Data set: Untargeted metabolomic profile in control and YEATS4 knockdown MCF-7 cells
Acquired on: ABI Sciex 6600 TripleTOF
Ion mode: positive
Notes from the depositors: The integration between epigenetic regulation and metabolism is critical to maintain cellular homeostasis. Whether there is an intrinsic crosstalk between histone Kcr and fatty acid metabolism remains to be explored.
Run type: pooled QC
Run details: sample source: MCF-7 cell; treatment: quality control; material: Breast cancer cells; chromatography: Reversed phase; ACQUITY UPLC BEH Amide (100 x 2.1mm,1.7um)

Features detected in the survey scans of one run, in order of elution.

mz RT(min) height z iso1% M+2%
316.298 2.18 1.9e3 - - -
1103.834 2.18 1.8e3 2 138 -
605.571 2.18 1.8e3 - - -
1119.348 2.18 1.8e3 - - -
211.126 2.19 9.2e3 1 16 -
738.047 2.19 4.1e3 1 43 -
371.757 2.19 2.3e3 - - -
731.333 2.19 1.6e3 - - -
724.530 2.20 3.7e3 - - -
372.255 2.20 2.3e3 2 74 -
1090.326 2.20 1.7e3 - - -
575.527 2.21 1.1e4 1 47 -
713.523 2.21 3.5e3 - - -
769.584 2.21 2.7e3 - - -
537.192 2.21 2.7e3 - - -
577.541 2.21 2.5e3 1 45 -
798.580 2.21 2.3e3 - - -
686.504 2.21 1.8e3 1 39 -
204.094 2.22 2.1e3 - - -
698.501 2.22 1.9e3 - - -
681.541 2.23 8.5e3 1 22 -
547.495 2.23 6.2e3 1 46 -
710.502 2.23 6.0e3 1 42 -
74.062 2.23 5.4e3 - - -
549.507 2.23 3.8e3 1 45 -
84.083 2.23 3.2e3 - - -
371.752 2.23 2.0e3 - - -
538.185 2.23 1.7e3 - - -
428.391 2.24 1.2e4 1 26 -
650.503 2.24 8.5e3 1 39 -
807.670 2.24 5.5e3 - - -
770.540 2.24 5.1e3 - - -
664.518 2.24 4.9e3 - - -
208.053 2.24 4.2e3 - - -
235.128 2.24 3.9e3 - - -
157.081 2.24 3.6e3 - - -
132.048 2.24 3.3e3 - - -
778.629 2.24 2.6e3 1 47 -
265.114 2.24 1.6e3 - - -
662.501 2.25 1.5e4 1 36 -
235.126 2.25 3.7e3 - - -
210.192 2.25 2.1e3 - - -
369.174 2.25 2.0e3 - - -
660.489 2.25 1.9e3 - - -
611.206 2.25 1.7e3 - - -
521.477 2.25 1.7e3 - - -
298.107 2.26 4.9e3 - - -
127.054 2.26 2.1e3 - - -
833.688 2.27 1.1e4 1 58 -
353.200 2.27 7.3e3 1 21 7
805.658 2.27 5.6e3 1 56 -
310.212 2.27 3.0e3 - - -
122.063 2.27 2.7e3 - - -
113.049 2.27 1.9e3 - - -
236.086 2.27 1.6e3 - - -
318.312 2.29 1.3e4 1 21 -
414.375 2.29 2.6e3 1 29 -
146.064 2.29 2.2e3 - - -
811.702 2.30 4.3e3 1 51 -
339.303 2.30 4.3e3 - - -
266.099 2.31 8.9e3 - - -
137.050 2.31 8.1e3 - - -
167.087 2.31 7.6e3 - - -
776.611 2.31 5.7e3 1 52 -
305.096 2.31 2.3e3 1 18 -
258.117 2.31 1.9e3 - - -
240.242 2.31 1.6e3 - - -
343.309 2.32 5.1e3 1 24 -
240.239 2.32 1.8e3 - - -
814.721 2.32 1.8e3 - - -
239.098 2.32 1.6e3 1 27 -
237.204 2.33 2.3e3 - - -
509.402 2.33 2.1e3 - - -
370.270 2.33 1.6e3 - - -
748.579 2.35 4.1e3 1 58 -
529.379 2.35 2.1e3 1 52 -
809.621 2.35 1.6e3 - - -
750.597 2.36 4.3e3 1 70 -
728.605 2.36 3.3e3 - - -
691.598 2.36 3.1e3 - - -
462.388 2.36 2.2e3 1 34 -
284.109 2.37 3.4e3 1 19 -
311.269 2.37 2.2e3 - - -
301.153 2.37 2.0e3 - - -
650.466 2.37 2.0e3 1 40 -
265.013 2.37 1.6e3 - - -
699.568 2.38 4.7e3 1 41 -
309.138 2.38 4.0e3 - - -
359.250 2.38 3.4e3 - - -
536.428 2.38 3.0e3 1 44 -
386.341 2.38 2.5e3 1 29 -
212.172 2.38 1.9e3 - - -
648.451 2.38 1.6e3 - - -
729.621 2.39 1.2e4 - - -
218.100 2.39 8.9e3 1 18 -
175.092 2.39 7.2e3 - - -
722.568 2.39 3.2e3 - - -
242.067 2.39 3.1e3 - - -
200.054 2.39 2.6e3 - - -
394.322 2.39 2.3e3 1 27 -
154.046 2.39 2.1e3 - - -
138.059 2.39 1.8e3 - - -
436.372 2.41 1.5e4 1 26 4
238.116 2.41 1.3e4 - - -
192.108 2.41 8.2e3 - - -
193.114 2.41 8.2e3 1 15 -
145.081 2.41 7.7e3 - - -
120.084 2.41 4.8e3 - - -
88.078 2.41 2.0e3 - - -
508.396 2.42 1.2e4 1 25 -
452.238 2.42 3.5e3 - - -
717.618 2.42 2.4e3 - - -
715.603 2.42 2.4e3 - - -
510.471 2.42 2.3e3 1 31 -
71.953 2.42 2.2e3 - - -
82.054 2.42 2.1e3 - - -
741.562 2.43 9.1e3 - - -
371.278 2.43 7.3e3 2 49 -
392.307 2.43 4.2e3 1 31 -
140.006 2.44 3.0e3 - - -
723.082 2.44 2.6e3 1 26 -
721.568 2.44 2.5e3 2 60 -
743.565 2.44 2.5e3 - - -
801.577 2.44 2.2e3 - - -
649.554 2.44 2.1e3 1 38 -
722.069 2.44 1.8e3 - - -
150.117 2.45 1.3e4 - - -
170.098 2.45 1.1e4 1 14 -
317.200 2.45 6.6e3 1 15 -
739.544 2.45 6.2e3 - - -
810.566 2.45 2.7e3 - - -
628.453 2.45 1.9e3 - - -
422.355 2.45 1.8e3 - - -
110.074 2.46 6.7e3 - - -
494.380 2.46 5.1e3 1 32 -
132.106 2.46 4.4e3 - - -
798.539 2.46 2.0e3 - - -
239.097 2.46 1.6e3 - - -
166.077 2.47 9.3e3 - - -
370.309 2.47 5.6e3 - - -
92.026 2.47 2.9e3 - - -
687.573 2.47 2.6e3 1 51 -
408.340 2.48 1.3e4 1 38 8
98.978 2.48 1.1e4 - - -
109.053 2.48 1.0e4 - - -
135.656 2.48 9.1e3 - - -
158.048 2.48 4.8e3 - - -
206.096 2.48 2.7e3 - - -
386.055 2.49 5.7e3 - - -
366.290 2.49 3.5e3 - - -
521.116 2.49 2.2e3 - - -
633.495 2.49 2.0e3 - - -
673.556 2.50 8.1e3 1 47 -
711.567 2.50 6.4e3 1 35 -
271.127 2.50 5.4e3 1 31 -
632.490 2.50 2.9e3 - - -
506.380 2.50 2.4e3 - - -
430.320 2.50 2.3e3 - - -
343.055 2.50 2.0e3 - - -
612.208 2.50 1.9e3 - - -
683.537 2.50 1.8e3 - - -
851.698 2.50 1.6e3 - - -
713.529 2.51 7.0e3 - - -
428.389 2.51 6.0e3 1 31 -
453.360 2.51 4.1e3 1 23 -
502.349 2.51 3.0e3 1 37 -
656.492 2.51 2.4e3 1 51 -
754.567 2.53 1.0e4 1 52 -
780.585 2.53 7.4e3 - - -
695.540 2.53 3.8e3 1 48 -
809.620 2.53 3.3e3 - - -
345.149 2.53 3.2e3 - - -
488.327 2.53 2.7e3 - - -
511.135 2.53 2.7e3 - - -
630.473 2.53 2.6e3 - - -
654.472 2.53 2.1e3 - - -
669.521 2.53 2.1e3 - - -
655.479 2.53 1.8e3 - - -
220.115 2.53 1.7e3 - - -
806.601 2.53 1.6e3 - - -
426.373 2.54 1.5e4 1 23 -
319.012 2.54 7.9e3 1 14 36
628.459 2.54 6.8e3 1 29 -
527.115 2.54 6.5e3 - - -
585.073 2.54 6.0e3 1 35 49
376.971 2.54 3.6e3 - - -
388.244 2.54 3.6e3 1 16 -
325.028 2.54 3.2e3 - - -
533.132 2.54 3.0e3 - - -
481.364 2.54 2.8e3 - - -
303.035 2.54 2.6e3 - - -
237.208 2.54 1.9e3 - - -
414.375 2.54 1.9e3 - - -
466.346 2.55 1.4e4 1 34 6
150.059 2.55 7.8e3 - - -
563.095 2.55 7.7e3 1 23 32
343.307 2.55 6.1e3 - - -
267.068 2.55 5.8e3 - - -
647.537 2.55 5.5e3 1 62 -
678.534 2.55 4.8e3 - - -
634.507 2.55 4.5e3 1 37 16
661.554 2.55 3.6e3 - - -
545.364 2.55 3.5e3 - - -
771.195 2.55 3.1e3 - - -
654.483 2.55 2.6e3 - - -
479.254 2.55 2.1e3 - - -
404.972 2.55 2.1e3 - - -
604.460 2.55 2.0e3 - - -
102.935 2.55 1.8e3 - - -
327.020 2.55 1.7e3 - - -
833.686 2.56 1.4e4 1 55 29
344.292 2.56 8.0e3 1 25 -
811.699 2.56 6.4e3 1 80 -
807.671 2.56 5.6e3 - - -
289.050 2.56 3.3e3 - - -
520.356 2.56 2.6e3 1 44 -
829.713 2.56 2.3e3 1 64 -
747.597 2.56 1.8e3 - - -
221.098 2.56 1.6e3 - - -
813.717 2.57 1.4e4 1 49 24
811.708 2.57 1.1e4 1 47 -
480.364 2.57 9.4e3 1 31 -
805.652 2.57 6.2e3 1 50 -
626.443 2.57 5.0e3 1 55 -
133.054 2.57 4.5e3 - - -
297.149 2.57 4.4e3 - - -
717.583 2.57 4.0e3 - - -
96.010 2.57 3.9e3 - - -
721.614 2.57 3.7e3 1 48 -
809.684 2.57 3.7e3 1 60 -
328.225 2.57 3.3e3 - - -
250.995 2.57 3.2e3 - - -
580.454 2.57 2.6e3 - - -
298.107 2.57 2.5e3 - - -
762.627 2.57 2.5e3 - - -
70.030 2.57 2.3e3 - - -
371.330 2.57 2.2e3 - - -
600.424 2.57 2.1e3 1 58 -
388.240 2.57 2.0e3 - - -
371.047 2.57 2.0e3 - - -
519.135 2.57 2.0e3 - - -
774.636 2.57 1.8e3 - - -
797.687 2.57 1.7e3 - - -
550.407 2.58 1.6e4 1 34 -
257.121 2.58 9.6e3 1 17 -
123.059 2.58 7.9e3 - - -
578.440 2.58 6.8e3 1 42 -
487.124 2.58 5.3e3 - - -
785.684 2.58 5.3e3 - - -
452.332 2.58 4.7e3 - - -
250.998 2.58 4.0e3 - - -
520.363 2.58 3.7e3 1 31 -
598.412 2.58 3.5e3 1 39 -
799.701 2.58 2.8e3 1 51 -
398.343 2.59 1.2e4 - - -
342.275 2.59 2.9e3 - - -
210.193 2.59 1.9e3 - - -
353.199 2.60 6.2e3 1 20 -
520.181 2.60 2.3e3 - - -
140.085 2.60 1.8e3 - - -
272.110 2.61 6.9e3 - - -
94.043 2.61 6.7e3 - - -
136.638 2.61 5.4e3 - - -
552.423 2.61 4.3e3 - - -
196.991 2.61 2.4e3 - - -
120.021 2.62 5.6e3 - - -
678.591 2.62 3.5e3 - - -
711.100 2.62 2.9e3 - - -
196.187 2.62 2.8e3 - - -
699.570 2.62 2.3e3 - - -
210.977 2.62 1.8e3 - - -
317.058 2.62 1.6e3 - - -
175.007 2.63 1.5e4 - - -
181.015 2.63 8.5e3 1 19 -
436.373 2.63 5.6e3 1 24 -
658.089 2.63 2.4e3 - - -
660.085 2.63 1.9e3 - - -
434.356 2.64 1.5e4 1 24 -
86.073 2.64 6.8e3 - - -
113.726 2.64 2.2e3 - - -
578.446 2.64 2.0e3 - - -
478.084 2.64 2.0e3 - - -
227.133 2.65 8.7e3 - - -
502.310 2.65 3.2e3 - - -
101.062 2.65 2.3e3 - - -
141.143 2.65 1.6e3 - - -
723.572 2.66 1.5e4 1 40 -
741.563 2.66 7.4e3 1 55 -
754.570 2.66 4.5e3 1 44 -
370.310 2.66 4.1e3 - - -
560.338 2.66 4.1e3 - - -
538.411 2.66 3.3e3 - - -
572.390 2.66 2.8e3 1 57 -
783.549 2.66 2.6e3 - - -
504.327 2.66 2.3e3 - - -
685.234 2.66 2.0e3 - - -
785.555 2.66 2.0e3 - - -
770.540 2.66 1.6e3 - - -
539.406 2.66 1.6e3 - - -
558.379 2.66 1.6e3 - - -
546.373 2.67 8.4e3 1 38 -
279.169 2.67 7.2e3 - - -
516.325 2.67 5.2e3 - - -
739.543 2.67 4.0e3 1 61 -
711.573 2.67 2.6e3 - - -
100.938 2.67 2.6e3 - - -
548.390 2.67 2.2e3 - - -
711.094 2.67 2.0e3 - - -
568.365 2.67 2.0e3 - - -
438.319 2.67 2.0e3 - - -
309.140 2.67 2.0e3 - - -
184.080 2.67 1.6e3 - - -
342.040 2.67 1.6e3 - - -
907.571 2.67 1.6e3 - - -
544.357 2.68 1.2e4 - - -
689.585 2.68 1.1e4 1 44 20
518.340 2.68 9.9e3 - - -
408.342 2.68 8.0e3 1 30 -
120.042 2.68 7.0e3 - - -
542.213 2.68 5.4e3 - - -
263.108 2.68 4.4e3 - - -
536.392 2.68 3.9e3 1 52 -
265.115 2.68 2.9e3 - - -
931.585 2.68 2.0e3 - - -
561.334 2.68 2.0e3 - - -
290.094 2.68 1.6e3 - - -
908.581 2.68 1.6e3 - - -
697.559 2.69 5.9e3 - - -
677.589 2.69 5.0e3 - - -
562.350 2.69 3.4e3 - - -
135.655 2.69 3.3e3 - - -
534.317 2.69 3.0e3 1 53 -
678.532 2.69 2.3e3 - - -
707.571 2.69 2.0e3 - - -
389.108 2.69 1.6e3 - - -
283.127 2.69 1.6e3 - - -
419.332 2.69 1.6e3 - - -
686.233 2.69 1.6e3 - - -
713.097 2.70 5.1e3 1 24 -
673.555 2.70 4.2e3 - - -
371.333 2.70 3.9e3 - - -
272.110 2.70 2.5e3 - - -
607.088 2.70 2.4e3 - - -
718.571 2.70 2.4e3 - - -
632.491 2.70 2.0e3 - - -
503.076 2.70 2.0e3 - - -
635.507 2.70 2.0e3 - - -
911.591 2.70 1.6e3 - - -
506.385 2.70 1.6e3 - - -
503.317 2.70 1.6e3 - - -
147.086 2.70 1.6e3 - - -
371.095 2.72 1.5e4 - - -
192.108 2.72 1.4e4 - - -
267.121 2.72 1.1e4 - - -
312.123 2.72 8.8e3 1 23 -
242.066 2.72 6.3e3 - - -
647.186 2.72 5.9e3 1 59 -
120.085 2.72 5.8e3 - - -
709.100 2.72 3.5e3 - - -
446.068 2.72 3.1e3 - - -
611.210 2.72 2.3e3 - - -
444.078 2.72 2.0e3 - - -
746.611 2.72 2.0e3 - - -
442.371 2.72 2.0e3 - - -
926.609 2.72 1.6e3 - - -
887.602 2.72 1.6e3 - - -
928.633 2.72 1.6e3 - - -
649.548 2.73 6.1e3 - - -
112.053 2.73 5.9e3 - - -
344.295 2.73 4.6e3 - - -
102.130 2.73 4.3e3 - - -
836.576 2.73 4.1e3 1 52 -
316.259 2.73 3.7e3 - - -
258.115 2.73 2.6e3 - - -
661.551 2.73 2.3e3 - - -
834.564 2.73 2.3e3 - - -
327.020 2.73 2.3e3 - - -
634.513 2.73 2.2e3 - - -
829.710 2.73 2.0e3 1 60 -
838.595 2.73 1.6e3 - - -
442.365 2.73 1.6e3 - - -
438.313 2.73 1.6e3 - - -
346.092 2.73 1.6e3 - - -
332.228 2.73 1.6e3 - - -
390.104 2.74 8.8e3 1 17 -
520.360 2.74 8.0e3 1 26 -
606.473 2.74 6.6e3 1 41 -
293.115 2.74 5.3e3 - - -
650.546 2.74 4.7e3 - - -
342.276 2.74 4.1e3 - - -
647.542 2.74 3.6e3 1 45 -
706.565 2.74 3.2e3 - - -
414.140 2.74 3.2e3 - - -
731.572 2.74 3.0e3 - - -
175.092 2.74 2.8e3 - - -
494.085 2.74 2.6e3 - - -
450.070 2.74 2.4e3 - - -
719.599 2.74 2.1e3 - - -
883.572 2.74 2.0e3 1 65 -
467.352 2.74 2.0e3 - - -
